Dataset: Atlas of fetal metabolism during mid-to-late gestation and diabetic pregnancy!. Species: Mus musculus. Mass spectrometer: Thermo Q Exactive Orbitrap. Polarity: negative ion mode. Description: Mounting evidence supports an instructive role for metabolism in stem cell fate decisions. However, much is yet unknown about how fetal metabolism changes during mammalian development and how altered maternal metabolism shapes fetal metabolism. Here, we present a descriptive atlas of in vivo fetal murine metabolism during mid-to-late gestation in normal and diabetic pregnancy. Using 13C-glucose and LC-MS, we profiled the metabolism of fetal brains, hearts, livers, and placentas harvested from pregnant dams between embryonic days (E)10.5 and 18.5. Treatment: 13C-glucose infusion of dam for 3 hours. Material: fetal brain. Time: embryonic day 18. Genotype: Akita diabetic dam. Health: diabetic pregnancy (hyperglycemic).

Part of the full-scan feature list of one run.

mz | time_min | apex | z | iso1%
146.0367 | 7.81 | 1.1e5 | - | -
272.0883 | 7.81 | 1.1e5 | - | -
481.0996 | 7.81 | 1.0e5 | - | -
182.9881 | 7.81 | 1.0e5 | - | -
613.1583 | 7.81 | 9.6e4 | - | -
328.0576 | 7.81 | 9.5e4 | - | -
214.0117 | 7.81 | 9.5e4 | - | -
278.0332 | 7.81 | 9.4e4 | - | -
102.0429 | 7.81 | 8.6e4 | - | -
468.1111 | 7.81 | 8.4e4 | - | -
84.0441 | 7.81 | 7.4e4 | - | -
328.1272 | 7.81 | 7.4e4 | - | -
263.0086 | 7.81 | 7.4e4 | - | -
238.0197 | 7.81 | 6.8e4 | - | -
175.0580 | 7.81 | 6.8e4 | - | -
271.0598 | 7.81 | 6.7e4 | - | -
161.0984 | 7.81 | 6.1e4 | - | -
188.1241 | 7.81 | 5.9e4 | - | -
102.0581 | 7.81 | 5.2e4 | - | -
293.0419 | 7.81 | 4.5e4 | - | -
153.5314 | 7.81 | 4.2e4 | - | -
218.0297 | 7.81 | 3.9e4 | - | -
191.0470 | 7.81 | 3.6e4 | - | -
129.5394 | 7.81 | 3.4e4 | - | -
281.0443 | 7.86 | 1.8e5 | - | -
593.1428 | 7.86 | 1.7e5 | 1 | 48
214.0811 | 7.86 | 1.4e5 | - | -
168.0233 | 7.86 | 1.4e5 | - | -
99.0437 | 7.86 | 1.2e5 | - | -
165.0575 | 7.86 | 1.2e5 | - | -
614.1565 | 7.86 | 1.0e5 | - | -
105.0647 | 7.86 | 8.2e4 | - | -
170.0449 | 7.86 | 7.7e4 | - | -
406.0746 | 7.86 | 7.7e4 | - | -
144.0653 | 7.86 | 7.5e4 | - | -
96.9930 | 7.86 | 6.5e4 | - | -
358.0903 | 7.86 | 5.0e4 | - | -
225.0986 | 7.86 | 4.7e4 | - | -
265.0196 | 7.86 | 4.7e4 | - | -
76.5191 | 7.86 | 4.6e4 | - | -
96.9565 | 7.86 | 4.6e4 | - | -
136.0319 | 7.86 | 4.4e4 | - | -
295.0928 | 7.86 | 4.4e4 | - | -
498.1022 | 7.86 | 4.0e4 | - | -
140.0703 | 7.86 | 3.7e4 | - | -
429.1033 | 7.91 | 1.2e5 | - | -
204.0505 | 7.91 | 1.2e5 | - | -
96.9425 | 7.91 | 1.1e5 | - | -
320.0614 | 7.91 | 1.1e5 | - | -
182.8973 | 7.91 | 1.1e5 | - | -
146.9998 | 7.91 | 9.5e4 | - | -
102.0277 | 7.91 | 8.4e4 | - | -
148.0447 | 7.91 | 7.8e4 | - | -
290.0621 | 7.91 | 3.6e4 | - | -
102.0441 | 7.91 | 3.5e4 | - | -
163.0239 | 7.91 | 3.3e4 | - | -
152.9942 | 7.91 | 3.1e4 | - | -
105.9345 | 7.91 | 2.5e4 | - | -
95.9603 | 7.96 | 2.0e5 | - | -
469.1248 | 7.96 | 1.9e5 | 1 | 32
361.1009 | 7.96 | 1.8e5 | - | -
146.0498 | 7.96 | 1.8e5 | - | -
214.1316 | 7.96 | 1.3e5 | - | -
134.0349 | 7.96 | 1.2e5 | - | -
147.0951 | 7.96 | 1.1e5 | - | -
213.9666 | 7.96 | 1.0e5 | - | -
152.0007 | 7.96 | 1.0e5 | - | -
293.0985 | 7.96 | 9.1e4 | - | -
544.1663 | 7.96 | 9.1e4 | - | -
146.0196 | 7.96 | 8.7e4 | - | -
96.9574 | 7.96 | 8.5e4 | - | -
475.1448 | 7.96 | 6.4e4 | - | -
148.0584 | 7.96 | 6.3e4 | - | -
363.1073 | 7.96 | 6.0e4 | - | -
236.0297 | 7.96 | 5.5e4 | - | -
294.1015 | 7.96 | 4.7e4 | - | -
215.0451 | 7.96 | 4.4e4 | - | -
149.0485 | 7.96 | 3.8e4 | - | -
357.1327 | 7.96 | 3.5e4 | - | -
128.0704 | 7.96 | 3.2e4 | - | -
228.0633 | 8.01 | 1.5e5 | - | -
659.2298 | 8.01 | 9.8e4 | - | -
182.8991 | 8.01 | 9.5e4 | - | -
226.0477 | 8.01 | 9.4e4 | - | -
98.9725 | 8.01 | 9.1e4 | - | -
660.2337 | 8.01 | 7.9e4 | - | -
476.1637 | 8.01 | 7.0e4 | - | -
294.0504 | 8.01 | 6.9e4 | - | -
695.2418 | 8.01 | 6.4e4 | - | -
245.0556 | 8.01 | 6.1e4 | - | -
423.0291 | 8.01 | 6.1e4 | - | -
351.0932 | 8.01 | 5.5e4 | - | -
247.0928 | 8.01 | 5.2e4 | - | -
258.0379 | 8.01 | 4.5e4 | - | -
250.0925 | 8.01 | 4.4e4 | - | -
468.1278 | 8.01 | 4.4e4 | - | -
242.0790 | 8.01 | 4.2e4 | - | -
317.0871 | 8.01 | 4.2e4 | - | -
94.9902 | 8.01 | 3.3e4 | - | -
91.0386 | 8.01 | 3.0e4 | - | -
174.0542 | 8.06 | 2.1e5 | - | -
154.0260 | 8.06 | 1.7e5 | - | -
168.0268 | 8.06 | 1.7e5 | - | -
365.1236 | 8.06 | 1.5e5 | - | -
244.0454 | 8.06 | 1.3e5 | - | -
244.0715 | 8.06 | 1.3e5 | - | -
71.0123 | 8.06 | 1.2e5 | - | -
96.9715 | 8.06 | 8.6e4 | - | -
96.9791 | 8.06 | 8.5e4 | - | -
146.0532 | 8.06 | 7.2e4 | - | -
315.0802 | 8.06 | 5.7e4 | - | -
144.9742 | 8.06 | 4.6e4 | - | -
169.0298 | 8.06 | 4.5e4 | - | -
548.1895 | 8.06 | 4.4e4 | - | -
260.0884 | 8.06 | 4.4e4 | - | -
180.9511 | 8.06 | 4.1e4 | - | -
244.1107 | 8.06 | 3.4e4 | - | -
96.0077 | 8.06 | 3.3e4 | - | -
174.0519 | 8.11 | 2.2e5 | - | -
146.0236 | 8.11 | 1.5e5 | - | -
343.0900 | 8.11 | 1.4e5 | - | -
397.1286 | 8.11 | 8.7e4 | - | -
244.1003 | 8.11 | 8.6e4 | - | -
357.1540 | 8.11 | 8.1e4 | - | -
96.9780 | 8.11 | 7.7e4 | - | -
389.0957 | 8.11 | 7.3e4 | - | -
382.0994 | 8.11 | 6.5e4 | - | -
572.1608 | 8.11 | 5.5e4 | - | -
170.0330 | 8.11 | 5.2e4 | - | -
283.0975 | 8.11 | 4.7e4 | - | -
93.0163 | 8.11 | 2.9e4 | - | -
70.0284 | 8.11 | 2.9e4 | - | -
664.1892 | 8.11 | 2.9e4 | - | -
266.0406 | 8.11 | 2.7e4 | - | -
135.0389 | 8.16 | 2.2e5 | 1 | 15
334.1247 | 8.16 | 2.1e5 | 1 | 16
116.0452 | 8.16 | 1.2e5 | - | -
178.0532 | 8.16 | 1.1e5 | - | -
96.9585 | 8.16 | 6.8e4 | - | -
132.0330 | 8.16 | 6.2e4 | - | -
244.0201 | 8.16 | 5.7e4 | - | -
504.1589 | 8.16 | 4.4e4 | - | -
482.1199 | 8.16 | 3.4e4 | - | -
174.0272 | 8.21 | 2.2e5 | - | -
315.0953 | 8.21 | 1.9e5 | 1 | 24
174.0739 | 8.21 | 1.8e5 | - | -
196.0214 | 8.21 | 1.5e5 | - | -
532.1534 | 8.21 | 1.5e5 | - | -
371.0700 | 8.21 | 1.3e5 | - | -
132.0686 | 8.21 | 9.7e4 | - | -
267.0716 | 8.21 | 7.7e4 | - | -
142.0495 | 8.21 | 5.6e4 | - | -
343.0751 | 8.21 | 5.5e4 | - | -
385.1278 | 8.21 | 4.0e4 | - | -
182.9460 | 8.21 | 2.8e4 | - | -
374.0850 | 8.21 | 2.2e4 | - | -
126.0295 | 8.21 | 1.8e4 | - | -
329.0595 | 8.27 | 1.1e5 | - | -
131.0336 | 8.27 | 1.1e5 | - | -
182.8965 | 8.27 | 1.0e5 | - | -
516.1551 | 8.27 | 6.9e4 | - | -
301.0646 | 8.27 | 4.4e4 | - | -
304.0780 | 8.27 | 4.4e4 | - | -
236.0767 | 8.27 | 3.7e4 | - | -
184.8925 | 8.27 | 3.3e4 | - | -
133.0259 | 8.27 | 3.3e4 | - | -
152.0341 | 8.27 | 3.1e4 | - | -
93.0332 | 8.27 | 2.0e4 | - | -
341.1080 | 8.32 | 1.7e5 | 1 | 15
154.0109 | 8.32 | 1.2e5 | - | -
662.1466 | 8.32 | 8.1e4 | - | -
354.0717 | 8.32 | 7.3e4 | - | -
162.0395 | 8.32 | 6.8e4 | - | -
529.1191 | 8.32 | 6.1e4 | - | -
287.0496 | 8.32 | 5.6e4 | - | -
172.9572 | 8.32 | 5.4e4 | - | -
268.0853 | 8.32 | 4.7e4 | - | -
94.9916 | 8.32 | 3.9e4 | - | -
269.0884 | 8.32 | 3.5e4 | - | -
475.0958 | 8.32 | 3.0e4 | - | -
318.0590 | 8.32 | 2.9e4 | - | -
132.0495 | 8.32 | 2.9e4 | - | -
392.0958 | 8.32 | 2.9e4 | - | -
303.0583 | 8.32 | 2.5e4 | - | -
349.0638 | 8.37 | 1.7e5 | - | -
558.0628 | 8.37 | 1.5e5 | 1 | 17
162.0218 | 8.37 | 1.5e5 | - | -
206.0118 | 8.37 | 1.3e5 | - | -
132.0133 | 8.37 | 7.1e4 | - | -
549.0990 | 8.37 | 6.7e4 | - | -
307.0534 | 8.37 | 6.3e4 | - | -
308.0980 | 8.37 | 5.6e4 | - | -
478.0886 | 8.37 | 5.0e4 | - | -
243.0978 | 8.37 | 3.9e4 | - | -
290.0337 | 8.37 | 3.7e4 | - | -
159.0284 | 8.37 | 3.2e4 | - | -
247.0482 | 8.37 | 2.3e4 | - | -
429.0569 | 8.42 | 2.0e5 | - | -
343.0192 | 8.42 | 1.8e5 | - | -
274.1040 | 8.42 | 8.7e4 | - | -
